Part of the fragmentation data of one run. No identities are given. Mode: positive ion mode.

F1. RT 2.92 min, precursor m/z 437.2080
421.1558 (22%)
420.2303 (17%)
407.2357 (17%)
402.1877 (30%)
376.1010 (20%)
365.2028 (38%)
338.1681 (18%)
326.0308 (24%)
292.1867 (20%)
292.1635 (44%)
280.1611 (100%)
279.1013 (18%)
276.0289 (24%)
261.0478 (20%)
258.1454 (21%)
249.1334 (27%)
244.1639 (33%)
232.0818 (35%)
201.0367 (24%)
179.0883 (38%)
179.0471 (22%)
173.0988 (20%)
171.0639 (30%)
167.0369 (17%)
157.0463 (18%)
151.0901 (55%)
147.1553 (17%)
142.0161 (19%)

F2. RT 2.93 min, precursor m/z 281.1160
264.1122 (28%)
263.1374 (22%)
235.1532 (13%)
222.9600 (13%)
217.1293 (13%)
215.0981 (15%)
205.0665 (19%)
200.0850 (36%)
199.1153 (17%)
199.0779 (34%)
199.0686 (100%)
195.0310 (25%)
181.0647 (19%)
178.1699 (15%)
174.0970 (12%)
165.0298 (31%)
154.0887 (14%)
151.1247 (17%)
149.0705 (13%)
139.0603 (12%)
136.0634 (11%)
111.0908 (11%)
109.0538 (13%)
83.0866 (18%)
81.0752 (13%)
77.0399 (21%)
71.0540 (25%)
69.0318 (11%)

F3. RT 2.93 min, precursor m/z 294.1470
276.1647 (22%)
265.1577 (13%)
249.1344 (23%)
220.0701 (11%)
213.0893 (100%)
212.0643 (15%)
195.0795 (14%)
194.0888 (16%)
183.0797 (17%)
182.0733 (16%)
176.1153 (9%)
171.0311 (10%)
167.0510 (15%)
163.0561 (11%)
161.1052 (13%)
153.0696 (12%)
150.0529 (12%)
149.0697 (14%)
145.0548 (14%)
136.0704 (12%)
127.0456 (10%)
121.0245 (30%)
119.0533 (15%)
119.0480 (22%)
119.0096 (13%)
99.0580 (13%)
91.0580 (22%)
69.0454 (16%)

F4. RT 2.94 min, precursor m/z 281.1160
263.1779 (19%)
222.0612 (17%)
217.1058 (26%)
203.0551 (18%)
202.1310 (26%)
202.0589 (34%)
199.1044 (36%)
199.0911 (16%)
199.0777 (63%)
199.0696 (100%)
181.0641 (16%)
179.0399 (17%)
170.1069 (14%)
165.1374 (15%)
164.0740 (15%)
154.1248 (22%)
153.1051 (14%)
153.0660 (17%)
149.0603 (34%)
139.0501 (17%)
137.0525 (17%)
134.0679 (17%)
132.0880 (24%)
113.0615 (24%)
108.0955 (15%)
94.0459 (24%)
83.0908 (15%)
69.0452 (25%)

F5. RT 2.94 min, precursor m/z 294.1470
235.0417 (9%)
220.1085 (13%)
219.0263 (28%)
213.0898 (100%)
212.0983 (9%)
209.0122 (14%)
195.0764 (28%)
183.0737 (15%)
182.0740 (12%)
168.0674 (8%)
153.0702 (17%)
150.0779 (8%)
140.0336 (14%)
137.0299 (8%)
136.1171 (9%)
136.0777 (32%)
133.0298 (9%)
127.1258 (10%)
123.0163 (8%)
119.0561 (10%)
119.0475 (11%)
119.0080 (8%)
112.1152 (10%)
112.1079 (9%)
112.0754 (7%)
109.1083 (11%)
109.0797 (10%)
69.0460 (8%)

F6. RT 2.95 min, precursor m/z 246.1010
229.0802 (6%)
228.1250 (4%)
205.9996 (8%)
167.1011 (6%)
164.0726 (7%)
164.0340 (5%)
156.1025 (4%)
148.0468 (4%)
146.1055 (4%)
146.0944 (10%)
141.0299 (4%)
139.0753 (6%)
136.0649 (4%)
130.0685 (4%)
124.0975 (5%)
115.0559 (5%)
114.0983 (4%)
114.0931 (9%)
106.0340 (5%)
103.0529 (5%)
101.0757 (5%)
101.0591 (15%)
100.0783 (100%)
95.0175 (9%)
85.0295 (5%)
82.0644 (4%)
80.0546 (6%)
80.0077 (7%)

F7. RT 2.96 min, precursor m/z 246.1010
231.0595 (5%)
211.0732 (6%)
201.1051 (5%)
200.1276 (24%)
192.1120 (7%)
188.1474 (6%)
187.1153 (5%)
183.0835 (9%)
180.0593 (6%)
172.1332 (6%)
167.0785 (6%)
165.0807 (8%)
164.1037 (6%)
164.0697 (6%)
164.0370 (8%)
159.0174 (6%)
157.0426 (6%)
131.0459 (7%)
128.0601 (8%)
101.0613 (17%)
100.0842 (25%)
100.0764 (100%)
96.0864 (10%)
85.0314 (7%)
83.0951 (8%)
79.0611 (11%)
73.0323 (7%)
55.0549 (5%)

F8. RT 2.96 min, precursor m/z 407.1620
390.1558 (20%)
389.1719 (35%)
372.1660 (23%)
371.1838 (26%)
362.1290 (35%)
343.1254 (18%)
331.9488 (18%)
325.0127 (18%)
304.7994 (23%)
293.1207 (28%)
281.1591 (21%)
281.1487 (34%)
276.1186 (23%)
270.0931 (20%)
263.1559 (72%)
263.1358 (26%)
256.1881 (20%)
248.1319 (24%)
243.1362 (18%)
223.1277 (47%)
220.0812 (19%)
215.0721 (43%)
183.0777 (20%)
145.1078 (21%)
143.1051 (18%)
140.0769 (22%)
136.0409 (19%)
120.0861 (100%)

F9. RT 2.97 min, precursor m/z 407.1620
390.1639 (17%)
365.2152 (22%)
361.1521 (29%)
353.1642 (17%)
341.0818 (22%)
333.1189 (14%)
323.1253 (14%)
319.1567 (42%)
309.2232 (24%)
302.0162 (18%)
293.1447 (19%)
280.1685 (100%)
279.1404 (14%)
271.9335 (15%)
263.1047 (14%)
262.1542 (43%)
236.0975 (22%)
225.1315 (20%)
215.0477 (16%)
199.0890 (16%)
195.0040 (22%)
189.9174 (18%)
187.0077 (26%)
172.0985 (17%)
168.1065 (23%)
128.0579 (14%)
120.0902 (16%)
69.0328 (14%)

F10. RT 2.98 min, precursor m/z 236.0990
190.1175 (5%)
172.1206 (5%)
172.0471 (12%)
171.0211 (5%)
167.1277 (7%)
160.0788 (9%)
155.0785 (6%)
155.0587 (7%)
154.0528 (100%)
154.0456 (39%)
153.0722 (6%)
150.9603 (8%)
146.0957 (7%)
140.0742 (5%)
136.0420 (14%)
133.0806 (6%)
132.9576 (5%)
124.9933 (5%)
123.0335 (5%)
122.0716 (4%)
120.9536 (6%)
109.0554 (12%)
108.0517 (4%)
103.0595 (10%)
103.0498 (5%)
91.0573 (11%)
79.0550 (6%)
62.9560 (4%)

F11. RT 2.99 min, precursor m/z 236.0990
208.0938 (9%)
207.0971 (4%)
196.0929 (4%)
190.1274 (9%)
190.0199 (7%)
181.1013 (5%)
162.1090 (7%)
157.0448 (5%)
155.0804 (19%)
154.0720 (5%)
154.0519 (100%)
154.0110 (7%)
150.0632 (8%)
145.1017 (7%)
139.1279 (5%)
137.0312 (6%)
136.0465 (16%)
134.0421 (9%)
124.1169 (6%)
121.0422 (5%)
120.9466 (6%)
113.9416 (6%)
110.0647 (16%)
109.0557 (23%)
108.0810 (5%)
108.0457 (4%)
103.0368 (11%)
87.0991 (4%)

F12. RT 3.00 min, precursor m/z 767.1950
767.2020 (100%)
606.1587 (8%)
606.1384 (3%)
605.1457 (40%)
569.2283 (1%)
549.6107 (2%)

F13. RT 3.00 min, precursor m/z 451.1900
435.6525 (42%)
434.2172 (45%)
433.1580 (56%)
423.1492 (41%)
407.2082 (41%)
406.1873 (47%)
388.1577 (59%)
387.1813 (41%)
387.0073 (67%)
339.2069 (52%)
339.1606 (100%)
331.1790 (48%)
318.1640 (42%)
306.1200 (45%)
293.1291 (61%)
275.1099 (45%)
268.0673 (50%)
267.1451 (73%)
240.1135 (52%)
235.0351 (41%)
229.0581 (75%)
228.1289 (45%)
227.9906 (38%)
214.1190 (47%)
153.0605 (38%)
125.0600 (38%)
125.0012 (39%)
96.0809 (44%)

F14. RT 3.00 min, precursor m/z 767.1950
767.1991 (100%)
606.1534 (8%)
605.1469 (46%)
518.1394 (2%)
297.1356 (1%)
226.1733 (2%)

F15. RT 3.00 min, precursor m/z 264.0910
248.1320 (31%)
233.0939 (29%)
221.0513 (22%)
193.0632 (21%)
190.1328 (23%)
190.0826 (19%)
189.0780 (39%)
183.1171 (54%)
183.0721 (28%)
182.0889 (21%)
168.0709 (20%)
167.1206 (100%)
167.0906 (40%)
167.0812 (30%)
165.0337 (21%)
154.0837 (19%)
152.0680 (23%)
149.0250 (64%)
139.0133 (16%)
131.0577 (15%)
129.0751 (42%)
124.9975 (19%)
121.0486 (18%)
121.0357 (24%)
120.0877 (17%)
107.0802 (45%)
91.0721 (18%)
69.0497 (26%)

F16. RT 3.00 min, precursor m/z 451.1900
434.1705 (48%)
410.0159 (26%)
395.2447 (27%)
388.9089 (64%)
376.2335 (64%)
371.0146 (26%)
369.1511 (37%)
361.1140 (28%)
349.2291 (38%)
335.1645 (26%)
317.7060 (37%)
296.8936 (27%)
295.1133 (62%)
281.1375 (27%)
279.0898 (100%)
278.1482 (29%)
273.1154 (25%)
229.1001 (31%)
216.0889 (41%)
207.1027 (26%)
179.0818 (51%)
169.1403 (27%)
144.0670 (32%)
139.0662 (25%)
135.0887 (35%)
129.1024 (35%)
123.0911 (29%)
112.0469 (72%)

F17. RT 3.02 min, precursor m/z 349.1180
333.1403 (86%)
331.1946 (68%)
321.1215 (39%)
316.0357 (68%)
313.0587 (36%)
303.1800 (38%)
303.1430 (84%)
267.1225 (96%)
266.9641 (57%)
262.9635 (48%)
248.0869 (52%)
242.0857 (43%)
230.0058 (48%)
222.0673 (57%)
222.0400 (72%)
217.0578 (43%)
209.8689 (36%)
165.0746 (45%)
164.0365 (63%)
160.0649 (92%)
157.0465 (44%)
139.1015 (100%)
131.0673 (46%)
126.0492 (44%)
117.0750 (41%)
114.0950 (62%)
112.0754 (40%)
109.1070 (34%)

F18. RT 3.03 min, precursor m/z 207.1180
165.1046 (4%)
165.0828 (4%)
162.1364 (7%)
162.0644 (6%)
162.0288 (5%)
159.0287 (5%)
145.0181 (6%)
144.0598 (5%)
138.9618 (4%)
134.1015 (8%)
132.0754 (4%)
132.0287 (7%)
131.0843 (7%)
120.9597 (11%)
120.9535 (4%)
118.0795 (4%)
108.0818 (4%)
108.0451 (89%)
105.0746 (5%)
103.0150 (4%)
98.0964 (5%)
95.0631 (5%)
94.0287 (8%)
91.0585 (8%)
84.9621 (100%)
84.9555 (39%)
84.0804 (6%)
81.0330 (4%)

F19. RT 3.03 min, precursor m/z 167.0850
165.0767 (4%)
152.0573 (5%)
140.0598 (4%)
139.0823 (12%)
122.0704 (5%)
122.0633 (6%)
121.0832 (12%)
91.0561 (9%)
91.0327 (3%)
85.0730 (3%)
85.0409 (15%)
85.0328 (3%)
84.9597 (100%)
82.0278 (8%)
79.0507 (10%)
77.0447 (6%)
77.0406 (3%)
68.0416 (4%)
63.9385 (4%)

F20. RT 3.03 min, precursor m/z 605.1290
587.1746 (29%)
562.3223 (27%)
551.2208 (69%)
523.1791 (36%)
523.1501 (25%)
516.3261 (33%)
507.0462 (22%)
498.6922 (22%)
479.1842 (100%)
467.1357 (32%)
467.1058 (23%)
443.0945 (45%)
443.0797 (22%)
392.0765 (26%)
385.1437 (22%)
372.6547 (22%)
363.2426 (22%)
361.1692 (30%)
336.0301 (22%)
321.0236 (68%)
314.2954 (45%)
312.1559 (38%)
302.1620 (25%)
286.0755 (23%)
263.0569 (34%)
250.1302 (22%)
151.0907 (23%)
131.0102 (35%)

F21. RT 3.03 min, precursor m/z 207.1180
165.0578 (4%)
162.1274 (4%)
157.0969 (4%)
134.0924 (4%)
133.0953 (10%)
132.0876 (6%)
125.9838 (8%)
123.0680 (4%)
122.0626 (5%)
122.0420 (4%)
120.9522 (8%)
117.0700 (4%)
116.0081 (4%)
109.0540 (4%)
109.0446 (9%)
108.0850 (9%)
108.0455 (37%)
105.0698 (9%)
105.0605 (8%)
105.0353 (5%)
93.0634 (5%)
92.0468 (5%)
84.9647 (40%)
84.9596 (100%)
82.0519 (4%)
81.0520 (6%)
81.0438 (8%)
80.0522 (4%)

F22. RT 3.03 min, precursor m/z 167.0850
152.0638 (9%)
139.0720 (3%)
139.0575 (3%)
127.0489 (3%)
122.0529 (3%)
122.0272 (5%)
120.0490 (5%)
111.0494 (4%)
111.0403 (4%)
109.9901 (4%)
103.0597 (4%)
98.9753 (4%)
96.0770 (7%)
94.0505 (3%)
93.0563 (4%)
93.0291 (5%)
85.0737 (3%)
85.0386 (12%)
84.9690 (18%)
84.9591 (100%)
84.9360 (4%)
77.0383 (4%)
69.0333 (3%)

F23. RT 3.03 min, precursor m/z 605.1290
595.3784 (45%)
587.2501 (35%)
570.2192 (40%)
561.1569 (35%)
546.1447 (84%)
542.1174 (33%)
486.6832 (40%)
467.1249 (68%)
444.1085 (100%)
444.0984 (37%)
425.1645 (62%)
387.2082 (48%)
367.0947 (38%)
348.1534 (68%)
343.8155 (41%)
330.6633 (38%)
321.1917 (78%)
311.3110 (56%)
297.1140 (43%)
282.0156 (57%)
281.0822 (37%)
275.0880 (32%)
273.0935 (37%)
270.9567 (53%)
242.1131 (35%)
183.0822 (38%)
151.0920 (45%)
141.1008 (32%)

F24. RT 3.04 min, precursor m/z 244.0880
140.0568 (28%)
118.0763 (7%)
117.0708 (100%)
115.0566 (28%)
98.0344 (4%)
91.0514 (4%)

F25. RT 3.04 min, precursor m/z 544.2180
544.2211 (7%)
527.2483 (18%)
527.2287 (6%)
526.2435 (30%)
526.2211 (55%)
509.2317 (12%)
509.2125 (24%)
508.2195 (100%)
500.3049 (6%)
499.0793 (5%)
490.2072 (6%)
460.0949 (9%)
365.1824 (7%)
364.1750 (9%)
359.0923 (8%)
298.0633 (6%)
295.1236 (7%)
285.8899 (6%)
262.1599 (5%)
252.9949 (5%)
226.1282 (5%)
223.0692 (10%)
208.1353 (56%)
126.0558 (13%)
121.0305 (15%)
110.0925 (14%)
108.0818 (8%)
99.0443 (6%)

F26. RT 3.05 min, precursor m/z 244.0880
226.1932 (6%)
226.1774 (4%)
218.1403 (3%)
202.0999 (9%)
198.0589 (6%)
183.0076 (4%)
154.0627 (4%)
140.0672 (9%)
140.0574 (44%)
129.0152 (5%)
123.0853 (4%)
120.0674 (4%)
118.0773 (13%)
118.0702 (3%)
117.0706 (100%)
116.0568 (6%)
115.0543 (33%)
115.0459 (4%)
112.1146 (4%)
107.0837 (4%)
98.0952 (6%)
98.0687 (7%)
98.0360 (9%)
91.0562 (4%)
85.0372 (4%)
81.0696 (4%)
79.0592 (9%)
72.0594 (6%)

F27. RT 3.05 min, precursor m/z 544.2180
527.2307 (12%)
527.2148 (7%)
526.2368 (24%)
526.2150 (18%)
509.2383 (18%)
509.2196 (27%)
508.2400 (25%)
508.2190 (100%)
445.1436 (6%)
407.1218 (8%)
403.1899 (5%)
361.1786 (6%)
347.1686 (7%)
346.1634 (6%)
316.0518 (6%)
296.1699 (7%)
260.1780 (6%)
241.0324 (5%)
226.1727 (6%)
208.1306 (57%)
181.1098 (6%)
180.1406 (6%)
171.0693 (5%)
126.0608 (9%)
126.0515 (10%)
122.0257 (5%)
121.0292 (19%)
108.0843 (10%)

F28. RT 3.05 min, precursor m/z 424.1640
408.1726 (42%)
392.1185 (49%)
379.2106 (70%)
367.1567 (100%)
364.2029 (52%)
351.1902 (49%)
346.0899 (53%)
338.0294 (53%)
336.1614 (58%)
335.9718 (39%)
331.1044 (42%)
329.0766 (52%)
322.1737 (76%)
301.0742 (44%)
295.0807 (65%)
289.1744 (93%)
281.1476 (49%)
280.0373 (42%)
278.1848 (48%)
273.0910 (73%)
221.0714 (51%)
219.0616 (69%)
208.0937 (52%)
196.0659 (91%)
195.1231 (51%)
184.1524 (96%)
150.0530 (38%)
147.0900 (39%)

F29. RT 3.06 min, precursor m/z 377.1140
359.1684 (21%)
341.1721 (19%)
336.1049 (38%)
333.1136 (30%)
331.1448 (19%)
323.1927 (21%)
319.1318 (21%)
318.1776 (36%)
318.0580 (20%)
301.1218 (40%)
292.1534 (31%)
287.1611 (50%)
287.1428 (27%)
286.1418 (19%)
285.0302 (28%)
280.1620 (42%)
278.1229 (35%)
277.1273 (19%)
261.1282 (100%)
252.1820 (18%)
243.1533 (18%)
221.0433 (19%)
173.0886 (19%)
160.0604 (58%)
134.0850 (23%)
132.0704 (18%)
84.0835 (30%)
69.0760 (28%)

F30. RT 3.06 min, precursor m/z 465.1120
448.2190 (92%)
424.1133 (100%)
421.1523 (71%)
413.2054 (41%)
395.2224 (79%)
391.2099 (44%)
385.1456 (76%)
383.2275 (43%)
341.2014 (41%)
336.1801 (43%)
334.1398 (57%)
333.9881 (78%)
301.1386 (94%)
265.0925 (41%)
263.1367 (40%)
252.0455 (51%)
245.0789 (40%)
242.0546 (40%)
236.1369 (57%)
225.0956 (52%)
201.0900 (71%)
193.0851 (46%)
182.0841 (44%)
177.0662 (40%)
140.0677 (44%)
100.0446 (60%)
96.0858 (41%)
93.0633 (40%)

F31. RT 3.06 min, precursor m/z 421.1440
380.1610 (24%)
378.1949 (21%)
360.1448 (36%)
341.1407 (23%)
334.2289 (28%)
334.1823 (24%)
332.1265 (20%)
321.0219 (44%)
304.9916 (50%)
301.1270 (25%)
299.9142 (20%)
291.0608 (20%)
280.1656 (100%)
279.1512 (20%)
277.1176 (21%)
268.0192 (24%)
254.1045 (20%)
238.1115 (27%)
228.1255 (22%)
197.1660 (73%)
191.0868 (28%)
177.0651 (22%)
168.0748 (20%)
158.0509 (46%)
153.0971 (20%)
146.9830 (20%)
120.0798 (33%)
98.0644 (47%)

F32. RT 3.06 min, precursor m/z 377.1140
360.2402 (10%)
360.1993 (13%)
353.2076 (11%)
342.2024 (10%)
332.2002 (17%)
331.1402 (13%)
313.1344 (12%)
296.1225 (10%)
295.9551 (10%)
287.1403 (11%)
281.1116 (10%)
261.1434 (34%)
261.1269 (100%)
242.0927 (9%)
231.0736 (9%)
230.1480 (12%)
227.1196 (9%)
220.0639 (11%)
209.1311 (10%)
204.0736 (9%)
201.0137 (26%)
177.0514 (10%)
172.0800 (9%)
142.1216 (12%)
142.0739 (8%)
136.0652 (13%)
121.0713 (19%)
115.0181 (15%)

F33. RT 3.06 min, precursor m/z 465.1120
448.2217 (27%)
447.2715 (28%)
436.1616 (27%)
423.1075 (28%)
408.1877 (42%)
406.2610 (31%)
393.2569 (76%)
393.2442 (65%)
385.1456 (100%)
354.1389 (30%)
350.1951 (80%)
349.1335 (34%)
348.1743 (27%)
337.1531 (87%)
320.1199 (50%)
319.1829 (53%)
309.1787 (34%)
308.1324 (61%)
303.1822 (34%)
294.1794 (28%)
240.1629 (40%)
240.0992 (32%)
220.0583 (35%)
218.1162 (50%)
203.1044 (53%)
166.0564 (39%)
164.1001 (27%)
148.0590 (25%)

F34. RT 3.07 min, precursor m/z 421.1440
406.2535 (49%)
404.1393 (44%)
403.2097 (35%)
403.1832 (86%)
403.1575 (89%)
393.2690 (44%)
378.1971 (37%)
360.2379 (80%)
360.1703 (37%)
357.0878 (52%)
320.1262 (35%)
317.1309 (32%)
317.0222 (48%)
300.0207 (48%)
287.1365 (34%)
273.0539 (100%)
265.1814 (61%)
258.1088 (39%)
242.0919 (39%)
241.0910 (38%)
231.0938 (62%)
208.0970 (59%)
197.9857 (38%)
174.0943 (41%)
138.1030 (34%)
132.0717 (46%)
125.0124 (34%)
88.0346 (35%)

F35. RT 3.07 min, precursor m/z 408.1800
392.2163 (8%)
390.1953 (10%)
387.1541 (11%)
349.0312 (13%)
331.1810 (7%)
327.8769 (9%)
311.1672 (12%)
285.0241 (13%)
281.1661 (36%)
280.1801 (24%)
280.1642 (100%)
279.0836 (8%)
276.1673 (10%)
275.0938 (8%)
251.0835 (10%)
250.0831 (9%)
238.1620 (7%)
225.0562 (8%)
207.0520 (17%)
205.0595 (11%)
203.1141 (9%)
199.0818 (13%)
164.1270 (8%)
150.0896 (7%)
149.0992 (7%)
144.0999 (12%)
130.1616 (20%)
109.0374 (7%)

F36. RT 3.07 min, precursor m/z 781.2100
781.2187 (100%)
775.6382 (1%)
679.0793 (1%)
620.1877 (1%)
620.1550 (2%)
619.2006 (2%)
619.1633 (32%)
601.2255 (1%)
591.2920 (2%)
563.1643 (1%)
538.5945 (2%)
530.1277 (2%)
525.4470 (2%)
514.5414 (1%)
465.4829 (1%)
423.2660 (4%)
410.9986 (2%)
409.1134 (1%)
369.1202 (1%)
367.1310 (1%)
334.1038 (1%)
204.0901 (1%)
141.1076 (1%)

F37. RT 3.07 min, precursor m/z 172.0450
157.0903 (78%)
144.0438 (40%)
143.0807 (57%)
128.0592 (62%)
128.0494 (60%)
127.0661 (33%)
127.0545 (40%)
124.9925 (55%)
117.0756 (37%)
115.0541 (33%)
107.0130 (43%)
105.0738 (35%)
104.0566 (50%)
104.0515 (87%)
103.0557 (37%)
101.0356 (33%)
95.0264 (33%)
94.0307 (100%)
92.0575 (33%)
89.9465 (42%)
89.9359 (95%)
82.9816 (33%)
81.0002 (38%)
72.9371 (35%)
71.9335 (33%)
71.9279 (33%)
68.0511 (35%)
50.0175 (40%)

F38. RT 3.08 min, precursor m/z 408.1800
391.2664 (9%)
391.1669 (11%)
364.2154 (9%)
362.2406 (8%)
332.1044 (7%)
282.1472 (8%)
281.1548 (25%)
280.1772 (34%)
280.1624 (100%)
280.1138 (6%)
264.0527 (6%)
260.1047 (9%)
247.1844 (15%)
245.0903 (7%)
232.0945 (6%)
226.1525 (7%)
185.1530 (6%)
183.0626 (8%)
174.0885 (13%)
171.1026 (7%)
170.1293 (7%)
139.0779 (10%)
135.0940 (7%)
130.1572 (18%)
127.0917 (7%)
126.0570 (7%)
110.0634 (7%)
80.9545 (6%)

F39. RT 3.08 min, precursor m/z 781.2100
781.2141 (100%)
737.1985 (3%)
720.2792 (1%)
657.1713 (1%)
651.3127 (1%)
620.1887 (2%)
620.1655 (10%)
619.1661 (41%)
573.2607 (2%)
507.0640 (2%)
357.1228 (4%)
338.1049 (1%)
247.0573 (2%)

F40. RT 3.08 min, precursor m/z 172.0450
145.0823 (53%)
144.0868 (19%)
144.0794 (54%)
144.0561 (22%)
143.0804 (64%)
143.0688 (22%)
130.0675 (38%)
129.0791 (43%)
129.0569 (31%)
128.0551 (18%)
127.0601 (23%)
127.0521 (40%)
116.0608 (35%)
115.0574 (19%)
112.9583 (23%)
104.0497 (90%)
95.0359 (19%)
94.0299 (63%)
92.0115 (20%)
91.0567 (18%)
91.0497 (18%)
89.9426 (100%)
89.9345 (25%)
85.0704 (24%)
72.9370 (45%)
71.9346 (22%)
71.9234 (23%)
63.0221 (18%)

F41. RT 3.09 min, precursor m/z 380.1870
363.2157 (10%)
350.1943 (11%)
333.9614 (12%)
321.1330 (11%)
298.1162 (15%)
286.1066 (10%)
284.1161 (14%)
281.1457 (35%)
267.1877 (34%)
266.1813 (100%)
263.1368 (24%)
262.0981 (11%)
248.0634 (21%)
245.0728 (17%)
242.1532 (10%)
236.1709 (10%)
235.1021 (10%)
231.0074 (13%)
190.1038 (10%)
183.0903 (17%)
175.0518 (9%)
172.1164 (17%)
167.1296 (9%)
137.0175 (10%)
131.0508 (12%)
123.0606 (19%)
120.0874 (10%)
115.0290 (9%)

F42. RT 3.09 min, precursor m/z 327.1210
310.2136 (5%)
310.1590 (13%)
310.1471 (12%)
309.1894 (7%)
309.1662 (25%)
309.1447 (100%)
281.1469 (14%)
273.2022 (12%)
249.0714 (6%)
240.0778 (5%)
228.1013 (9%)
219.1679 (13%)
207.1298 (5%)
203.0814 (7%)
192.1098 (6%)
188.0917 (6%)
182.1401 (5%)
168.0908 (6%)
167.1224 (7%)
161.0527 (6%)
151.0854 (10%)
145.0761 (6%)
139.0535 (10%)
131.0914 (7%)
127.0770 (7%)
119.0727 (6%)
112.1121 (6%)
86.0924 (9%)

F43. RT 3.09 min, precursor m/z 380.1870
380.1853 (36%)
363.1962 (47%)
335.1697 (25%)
334.1919 (18%)
323.0927 (17%)
320.1541 (18%)
317.1855 (16%)
301.1193 (17%)
298.1344 (18%)
298.0583 (20%)
290.1834 (17%)
282.1454 (19%)
280.1197 (33%)
267.1853 (54%)
266.1967 (22%)
266.1853 (100%)
263.1383 (61%)
257.0810 (18%)
244.1127 (23%)
230.1166 (15%)
189.1062 (21%)
186.0684 (15%)
172.1774 (30%)
153.0874 (15%)
149.0450 (28%)
144.0804 (21%)
128.0755 (17%)
89.0582 (18%)

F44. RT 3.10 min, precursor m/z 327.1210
312.1922 (5%)
310.1554 (18%)
309.1455 (100%)
309.1336 (23%)
292.1600 (7%)
291.1416 (6%)
287.1384 (6%)
281.1449 (7%)
239.1720 (5%)
221.0493 (10%)
202.0693 (7%)
201.0717 (7%)
200.1191 (6%)
200.0344 (7%)
181.0151 (6%)
179.0776 (5%)
174.1451 (9%)
157.0870 (6%)
141.0778 (6%)
137.1331 (6%)
136.0816 (7%)
131.0831 (10%)
124.0861 (5%)
116.0737 (11%)
115.0972 (8%)
114.0934 (14%)
114.0884 (7%)
70.0693 (10%)

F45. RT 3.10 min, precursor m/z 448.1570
431.2398 (12%)
430.2081 (32%)
430.1728 (100%)
412.1633 (10%)
404.2266 (10%)
403.2004 (10%)
374.2024 (26%)
322.1916 (9%)
321.1231 (26%)
318.1668 (15%)
300.1442 (12%)
294.2231 (14%)
290.1894 (16%)
281.1140 (15%)
279.1065 (12%)
272.1366 (21%)
271.0750 (15%)
260.1069 (14%)
178.1231 (19%)
178.0556 (13%)
176.1098 (9%)
169.0892 (9%)
156.1093 (10%)
155.0399 (24%)
150.0936 (15%)
143.0308 (13%)
140.0369 (11%)
134.0972 (19%)

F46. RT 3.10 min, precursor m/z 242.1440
224.1343 (10%)
197.1057 (8%)
196.1038 (15%)
183.1113 (8%)
178.1249 (8%)
173.0818 (7%)
150.0570 (9%)
138.0541 (7%)
126.1251 (9%)
125.0762 (9%)
125.0574 (14%)
124.1159 (10%)
124.1101 (8%)
124.0765 (100%)
114.0585 (13%)
113.1171 (7%)
113.0650 (13%)
113.0588 (10%)
112.1147 (75%)
112.1093 (33%)
96.0780 (10%)
84.0452 (19%)
83.0872 (42%)
81.0717 (96%)
80.0544 (7%)
79.0540 (34%)
77.0464 (7%)
77.0407 (10%)

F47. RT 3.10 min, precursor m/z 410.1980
410.1968 (100%)
394.2686 (22%)
392.2172 (50%)
392.1959 (30%)
366.1656 (30%)
357.1963 (36%)
352.1953 (26%)
349.2320 (89%)
338.1493 (22%)
336.1854 (29%)
298.0371 (47%)
293.1569 (24%)
282.1793 (51%)
282.1660 (53%)
281.1039 (28%)
280.1617 (37%)
267.1924 (31%)
266.1868 (26%)
266.1724 (39%)
254.1696 (21%)
249.1741 (37%)
238.1022 (28%)
237.1248 (30%)
197.0496 (39%)
165.1451 (24%)
163.0475 (28%)
123.0437 (23%)
97.0304 (37%)

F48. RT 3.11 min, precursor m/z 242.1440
242.1470 (4%)
198.1268 (4%)
196.1359 (4%)
184.1212 (6%)
179.1568 (3%)
179.0394 (3%)
163.0778 (3%)
152.1145 (4%)
129.0609 (4%)
126.1279 (7%)
125.1129 (5%)
125.0695 (8%)
125.0620 (5%)
124.1111 (11%)
124.0778 (42%)
117.0698 (5%)
113.0619 (13%)
113.0536 (4%)
112.1143 (100%)
109.0354 (4%)
93.0757 (8%)
86.0608 (4%)
85.0647 (8%)
83.0828 (6%)
83.0574 (9%)
82.0726 (6%)
81.0702 (46%)
79.0603 (8%)

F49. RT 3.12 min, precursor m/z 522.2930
522.2864 (70%)
486.1082 (48%)
451.2182 (26%)
430.6621 (23%)
419.1519 (22%)
416.9528 (23%)
413.2114 (39%)
408.1946 (39%)
402.1666 (23%)
399.9018 (36%)
394.2037 (26%)
392.7835 (22%)
377.1750 (23%)
376.1678 (19%)
366.1040 (38%)
354.1271 (100%)
349.2413 (19%)
321.1169 (19%)
319.1733 (21%)
313.0471 (33%)
306.0432 (19%)
283.0131 (26%)
278.0978 (19%)
265.1186 (31%)
250.0992 (20%)
192.0649 (19%)
144.0696 (87%)
136.0776 (19%)

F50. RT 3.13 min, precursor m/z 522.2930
505.2701 (49%)
483.1472 (58%)
479.0437 (47%)
468.1337 (42%)
464.0615 (58%)
462.2451 (51%)
435.1782 (49%)
435.0827 (42%)
427.2375 (42%)
404.0726 (46%)
361.2003 (47%)
340.0202 (65%)
334.9805 (40%)
322.1945 (61%)
306.1598 (61%)
281.1571 (49%)
277.1992 (75%)
265.1579 (46%)
260.0758 (39%)
252.1048 (60%)
244.1589 (42%)
209.0302 (39%)
185.0614 (49%)
180.1018 (49%)
163.1090 (51%)
157.1372 (40%)
150.0934 (47%)
129.0997 (100%)

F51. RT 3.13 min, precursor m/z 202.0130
176.0353 (5%)
175.0327 (100%)
131.0621 (36%)
107.0531 (3%)

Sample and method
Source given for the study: cover crops
Preparation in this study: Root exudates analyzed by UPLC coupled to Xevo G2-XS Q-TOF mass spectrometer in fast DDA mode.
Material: root exudate
Data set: CoverCrop RootExudates LCMS/MS DDA
